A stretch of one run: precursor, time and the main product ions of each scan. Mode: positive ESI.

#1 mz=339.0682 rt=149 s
65.0803  4; 84.9603  59; 102.9705  11; 121.1010  4; 288.0573  15;
298.0417  17; 306.0678  6; 307.1162  5; 313.9893  5; 316.0525  100;
316.9093  5; 334.0634  22; 339.0678  13

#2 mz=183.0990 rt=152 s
72.9378  10; 90.9482  9; 108.9586  3; 113.9640  83; 118.9676  10;
123.0806  5; 131.9744  52; 137.0962  2; 141.9587  26; 141.9834  6;
154.9902  9; 159.9692  39; 165.0910  4; 183.0993  100

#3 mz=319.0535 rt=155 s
213.9843  8; 220.8119  11; 220.8252  6; 231.9950  100; 235.8995  2;
236.9999  4; 250.0055  87; 255.0109  50; 268.3009  2; 273.0218  22;
278.0272  6; 301.1417  3

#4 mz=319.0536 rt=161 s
213.9848  6; 215.8191  2; 220.9097  9; 220.9265  5; 220.9387  7;
220.9492  5; 220.9592  2; 231.9951  100; 237.0007  3; 250.0056  79;
255.0110  42; 273.0213  25; 278.0273  5; 296.0380  2

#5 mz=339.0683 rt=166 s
84.9602  69; 102.9708  9; 111.0442  7; 120.9808  10; 221.2358  10;
221.2488  32; 270.0477  8; 288.0576  25; 298.0417  26; 306.0686  8;
316.0525  100; 318.1314  6; 334.0627  20; 339.0688  15

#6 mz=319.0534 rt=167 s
57.9870  3; 185.0957  3; 194.0591  3; 195.1810  3; 213.9849  8;
215.1062  3; 219.1839  26; 231.9950  100; 241.7300  3; 250.0056  87;
255.0111  52; 273.0214  23; 278.0274  9; 288.3557  3

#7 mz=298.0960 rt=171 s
84.9603  5; 145.0171  3; 163.0279  5; 169.9912  4; 196.0066  8;
211.0644  7; 229.0748  25; 247.0853  18; 256.9694  7; 257.0695  27;
274.9790  24; 275.0801  100; 293.0901  14; 298.0958  16

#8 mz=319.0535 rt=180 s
89.1000  2; 213.9848  7; 231.9950  100; 237.0007  2; 250.0056  77;
255.0105  44; 258.2891  2; 273.0213  24; 278.0266  8; 287.1387  7;
296.0375  4; 301.6813  3

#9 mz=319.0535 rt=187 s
158.1295  2; 213.9843  10; 220.9010  6; 220.9194  7; 220.9318  5;
220.9422  5; 220.9521  3; 231.9950  100; 236.9994  3; 250.0055  79;
255.0109  47; 273.0216  18; 278.0276  6; 287.1392  6

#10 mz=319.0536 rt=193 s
195.9750  2; 213.9844  9; 220.9071  7; 220.9258  6; 220.9384  7;
220.9489  5; 231.9950  100; 237.0003  3; 250.0056  78; 255.0111  42;
273.0213  22; 278.0271  9; 296.0377  3

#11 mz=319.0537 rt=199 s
141.1353  2; 213.9849  9; 214.1343  2; 217.7921  6; 217.8051  23;
231.9951  100; 240.8342  2; 250.0057  77; 253.1852  2; 255.0111  47;
268.0164  3; 273.0218  17; 278.0268  10; 301.7041  2

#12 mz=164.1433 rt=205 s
82.0144  2; 100.0248  23; 107.0734  1; 118.0352  10; 123.0405  5;
136.0757  1; 141.0509  3; 164.1434  100

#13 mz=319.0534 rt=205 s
207.0067  2; 213.9849  7; 220.9075  6; 220.9265  8; 220.9400  7;
220.9509  6; 220.9609  3; 231.9950  100; 250.0056  88; 255.0109  51;
273.0212  23; 278.0271  13; 296.0368  2

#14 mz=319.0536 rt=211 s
116.9482  2; 213.9848  7; 231.9949  100; 237.0007  3; 250.0055  74;
255.0109  48; 268.0161  3; 273.0217  25; 278.0273  9; 296.0363  2

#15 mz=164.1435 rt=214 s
82.0144  3; 100.0248  30; 118.0352  13; 121.0888  1; 123.0405  6;
136.0758  1; 141.0510  2; 164.1434  100

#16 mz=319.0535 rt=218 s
62.0746  2; 132.1024  4; 199.8139  2; 213.9848  8; 218.2420  5;
218.2549  24; 231.9951  100; 237.0002  3; 250.0056  90; 255.0109  47;
261.1849  2; 268.0152  4; 273.0211  24; 278.0272  11

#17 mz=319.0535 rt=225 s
86.0969  3; 132.1021  4; 142.0500  3; 213.9845  8; 220.8190  16;
231.9950  100; 237.0019  3; 245.1373  2; 250.0056  85; 255.0110  50;
268.0166  3; 273.0215  28; 278.0264  12; 296.0380  4

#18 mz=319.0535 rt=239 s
196.1337  3; 197.1372  3; 213.9845  6; 215.9502  34; 215.9635  6;
231.9951  100; 237.0004  3; 250.0058  88; 255.0111  51; 259.1088  2;
273.0216  18; 278.0276  13; 296.0376  3; 301.1430  2

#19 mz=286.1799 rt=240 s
124.0752  5; 203.0197  4; 240.1789  6; 268.1332  100; 286.1798  49

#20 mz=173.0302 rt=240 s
107.9508  5; 109.1014  5; 122.0195  35; 125.9612  9; 126.9616  4;
130.9665  8; 131.9299  4; 132.0037  18; 145.0352  4; 148.9771  22;
149.9404  16; 149.9780  16; 150.0142  100; 173.0302  14

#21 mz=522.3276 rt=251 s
61.0368  8; 100.1125  100; 128.8323  9; 220.1013  9; 374.9514  10;
474.9052  11; 522.3265  35

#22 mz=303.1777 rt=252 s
62.9352  2; 142.9991  2; 220.9006  4; 220.9196  11; 220.9355  7;
220.9464  9; 220.9567  4; 239.0339  7; 239.0801  2; 257.0437  4;
303.1778  100

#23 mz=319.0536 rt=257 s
213.0920  3; 213.9847  9; 220.8146  14; 231.9950  100; 237.0012  3;
250.0056  78; 255.0109  52; 264.1237  2; 273.0216  24; 278.0268  12

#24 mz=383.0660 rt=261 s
55.9352  6; 208.9897  24; 209.9974  7; 215.9385  35; 215.9518  27;
227.0001  23; 252.0445  6; 270.0547  7; 296.0348  12; 314.0445  100;
332.0551  91; 337.0603  6; 342.0402  26; 355.0707  40

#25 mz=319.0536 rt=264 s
213.9847  8; 220.9122  11; 220.9275  4; 220.9383  6; 220.9484  5;
231.9951  100; 237.0006  3; 250.0057  84; 255.0111  58; 273.0217  24;
273.0366  3; 278.0266  15; 296.0375  4; 296.0701  3

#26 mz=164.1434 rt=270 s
82.0144  3; 93.0578  1; 100.0248  29; 118.0352  11; 123.0405  8;
136.0758  1; 141.0509  3; 164.1434  100

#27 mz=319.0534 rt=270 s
213.9849  8; 220.8927  3; 220.9083  11; 220.9259  5; 220.9368  7;
220.9470  4; 231.9951  100; 237.0008  7; 247.1078  17; 250.0056  90;
255.0110  62; 268.0163  4; 273.0217  24; 278.0270  16

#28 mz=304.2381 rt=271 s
82.0657  2; 130.0488  1; 182.1177  20; 195.1548  1; 205.1698  2;
277.2901  2; 286.1806  2; 304.2388  100

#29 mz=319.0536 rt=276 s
123.9116  2; 213.9848  6; 218.9943  23; 231.9951  100; 236.9999  3;
250.0056  80; 255.0110  57; 268.0170  3; 273.0214  26; 278.0273  17;
287.1034  6; 296.0374  4

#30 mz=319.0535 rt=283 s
213.9841  9; 225.0910  3; 231.9948  100; 237.0010  4; 250.0054  76;
255.0108  51; 255.1133  4; 259.1076  5; 273.0215  26; 273.1232  12;
278.0269  16; 283.1078  5; 296.0381  4; 301.1177  32

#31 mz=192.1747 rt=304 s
100.0247  2; 105.9633  2; 109.9033  2; 110.0092  2; 118.0353  1;
119.0494  2; 128.0194  18; 145.9245  1; 146.0300  4; 151.0352  5;
164.1073  2; 168.9402  6; 174.0918  2; 192.1747  100

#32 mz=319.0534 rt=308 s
195.9747  3; 210.2289  2; 213.9846  6; 215.9483  37; 231.9951  100;
237.0004  3; 250.0057  77; 255.0111  54; 268.0171  2; 273.0215  23;
278.0269  17; 296.0379  3

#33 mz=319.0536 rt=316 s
109.1016  30; 158.0273  7; 192.0905  39; 201.0959  21; 213.9843  9;
214.0895  6; 229.0748  25; 231.9951  100; 247.0853  15; 250.0055  84;
255.0110  63; 273.0216  27; 278.0265  18; 296.0385  4

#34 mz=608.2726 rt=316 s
220.8994  3; 220.9171  3; 220.9296  3; 220.9403  3; 290.2110  18;
308.2214  5; 364.2481  4; 382.2584  100; 424.2682  2; 510.3060  9;
590.2630  17

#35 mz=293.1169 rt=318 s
81.0705  5; 96.9585  3; 158.0881  3; 171.1170  3; 179.0147  3;
211.0648  5; 215.1069  5; 229.0746  100; 233.1183  3; 247.0853  67;
251.9754  5; 252.0908  34; 270.1011  12; 275.1272  5

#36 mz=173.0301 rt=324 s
89.9404  4; 99.0036  4; 109.1015  4; 122.0194  34; 125.9612  8;
130.9664  8; 131.9670  5; 132.0037  18; 145.0352  7; 148.9770  21;
149.9403  12; 149.9791  13; 150.0142  100; 173.0302  23

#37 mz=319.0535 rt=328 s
213.9846  5; 230.1642  2; 231.9951  100; 237.0006  4; 250.0055  82;
255.0110  55; 268.0167  2; 273.0215  24; 278.0273  18; 296.0378  6

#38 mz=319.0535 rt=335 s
54.0131  2; 213.9853  7; 218.1553  13; 218.1689  9; 220.8497  2;
231.9951  100; 250.0056  81; 255.0109  52; 273.0215  27; 278.0271  18;
296.0380  2

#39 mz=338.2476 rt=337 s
62.8864  6; 79.0128  7; 150.0011  7; 260.1276  8; 306.2056  13;
320.1476  13; 320.1881  8; 320.2219  68; 338.2489  100

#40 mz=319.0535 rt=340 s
89.1195  2; 213.9848  8; 217.9769  26; 228.1433  2; 231.9950  100;
237.0008  6; 250.0056  76; 255.0110  58; 273.0213  28; 278.0273  20;
296.0370  4; 301.2349  5; 319.0537  3

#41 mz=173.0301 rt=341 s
99.0037  5; 107.9508  5; 122.0194  37; 125.9611  7; 126.9614  3;
130.9664  8; 131.9698  3; 132.0037  16; 145.0352  7; 148.9770  17;
149.9404  10; 149.9781  12; 150.0141  100; 173.0302  25

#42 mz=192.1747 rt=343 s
100.0245  1; 105.9634  1; 109.9032  1; 110.0090  1; 119.0493  1;
128.0193  16; 137.0178  1; 146.0295  3; 150.9291  1; 151.0350  5;
164.1070  1; 168.9400  4; 174.0914  1; 192.1746  100

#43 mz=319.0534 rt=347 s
55.0060  2; 91.8729  2; 124.0501  2; 189.9680  2; 213.0915  2;
213.9847  9; 231.9949  100; 237.0014  3; 250.0055  77; 255.0109  61;
268.0155  3; 273.0215  29; 278.0268  18; 296.0381  3

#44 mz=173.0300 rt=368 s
99.0036  5; 109.1013  5; 122.0194  32; 125.9612  6; 130.9666  6;
131.0854  4; 131.9669  4; 132.0037  17; 145.0352  9; 148.9770  17;
149.9404  10; 149.9779  13; 150.0141  100; 173.0301  29

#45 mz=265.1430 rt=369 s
121.1013  32; 135.1165  20; 161.0961  8; 163.1117  28; 181.1222  81;
187.1117  8; 189.0912  11; 191.0705  9; 201.1275  8; 205.1224  11;
219.1383  8; 229.1224  12; 247.1326  34; 265.1423  100

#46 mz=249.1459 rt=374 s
99.0904  2; 105.0701  2; 111.0417  3; 121.1012  4; 161.0939  7;
175.0752  5; 189.1273  4; 193.0861  5; 195.1164  2; 203.1069  2;
231.1009  3; 231.1380  7; 231.1581  3; 249.1461  100

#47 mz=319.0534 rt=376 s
213.9846  9; 216.7501  31; 231.9949  100; 237.0008  4; 250.0054  73;
255.0107  55; 273.0213  25; 278.0267  20; 296.0378  5; 301.7029  3;
319.0534  2

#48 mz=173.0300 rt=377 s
99.0037  5; 107.9508  4; 122.0194  34; 125.9611  7; 126.9615  3;
130.9664  6; 131.9660  3; 132.0036  18; 145.0352  8; 148.9770  18;
149.9403  7; 149.9799  12; 150.0141  100; 173.0301  32

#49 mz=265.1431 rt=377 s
99.0445  46; 107.0859  8; 123.0806  8; 147.0804  10; 159.1165  9;
161.0960  9; 189.0911  9; 191.0706  15; 201.1276  8; 205.1223  22;
207.1017  67; 229.1221  15; 247.1326  30; 265.1418  100

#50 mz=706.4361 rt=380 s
55.0550  4; 100.1125  100; 102.8799  3; 104.8722  3; 219.0361  3;
221.2259  5; 221.2371  25; 232.8713  3; 244.1539  3; 259.1537  4;
379.7964  3; 544.3826  13; 706.4366  19

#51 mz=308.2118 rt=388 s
63.9502  4; 66.0305  4; 85.8944  4; 123.9865  4; 154.1042  4;
219.9500  35; 220.9056  6; 262.2170  5; 272.1638  6; 272.2005  8;
290.1766  5; 290.2112  11; 290.2480  11; 308.2124  100

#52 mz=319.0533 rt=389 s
207.0760  7; 208.0601  8; 213.9841  10; 219.8683  14; 231.9949  100;
237.0007  6; 250.0055  73; 255.0107  55; 268.0161  3; 273.0213  25;
273.1487  2; 278.0272  21; 296.0376  5; 301.1180  2

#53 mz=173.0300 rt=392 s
99.0036  6; 107.9507  4; 122.0194  35; 125.9611  5; 126.9614  2;
130.9664  5; 131.9698  2; 132.0037  16; 145.0352  9; 148.9770  16;
149.9403  7; 149.9779  12; 150.0141  100; 173.0302  32

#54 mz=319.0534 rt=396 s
99.0444  4; 213.9848  8; 220.9200  7; 220.9369  5; 220.9483  6;
231.1054  3; 231.9950  100; 236.9998  3; 250.0055  83; 255.0110  60;
273.0214  26; 277.1435  5; 278.0267  22; 296.0379  3

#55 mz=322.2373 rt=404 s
73.0137  2; 77.9792  2; 281.1357  9; 290.2115  11; 304.1904  11;
322.2371  100

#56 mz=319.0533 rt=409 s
213.9844  7; 220.9094  9; 220.9258  4; 220.9378  5; 220.9480  5;
225.1670  2; 231.9949  100; 237.0006  3; 250.0055  86; 255.0109  62;
273.0213  28; 278.0268  26; 296.0374  6; 319.0536  2

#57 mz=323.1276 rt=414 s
107.0857  2; 153.0406  2; 227.0589  7; 241.0744  9; 245.0696  5;
259.0853  100; 277.0958  36; 282.1012  38; 300.1115  8; 305.1743  4;
323.1270  3

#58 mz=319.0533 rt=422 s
195.9747  4; 213.9851  6; 220.0387  5; 220.0514  20; 231.9949  100;
241.0969  6; 250.0055  84; 255.0109  66; 273.0219  26; 278.0267  27;
287.1024  16; 296.0374  8; 301.1180  63; 305.1136  4

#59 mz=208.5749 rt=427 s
57.0706  91; 128.0092  2; 137.0145  17; 146.0197  11; 147.0358  5;
156.0403  9; 160.0304  4; 165.0458  100; 174.0511  71; 183.0567  3;
188.0616  54; 195.9750  4; 197.0670  14

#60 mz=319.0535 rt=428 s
187.1117  2; 194.0084  3; 213.9845  11; 231.9950  100; 234.1086  3;
237.0011  6; 250.0056  100; 255.0109  65; 273.0215  32; 278.0271  28;
278.1387  3; 296.0378  6; 301.1431  3; 319.0536  5

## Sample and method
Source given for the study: environmental samples
Study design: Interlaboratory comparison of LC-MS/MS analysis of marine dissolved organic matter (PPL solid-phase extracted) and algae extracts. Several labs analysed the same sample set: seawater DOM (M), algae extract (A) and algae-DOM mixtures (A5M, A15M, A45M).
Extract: PPL solid-phase extraction
Method: laboratory 8
Material: algae extract
Project: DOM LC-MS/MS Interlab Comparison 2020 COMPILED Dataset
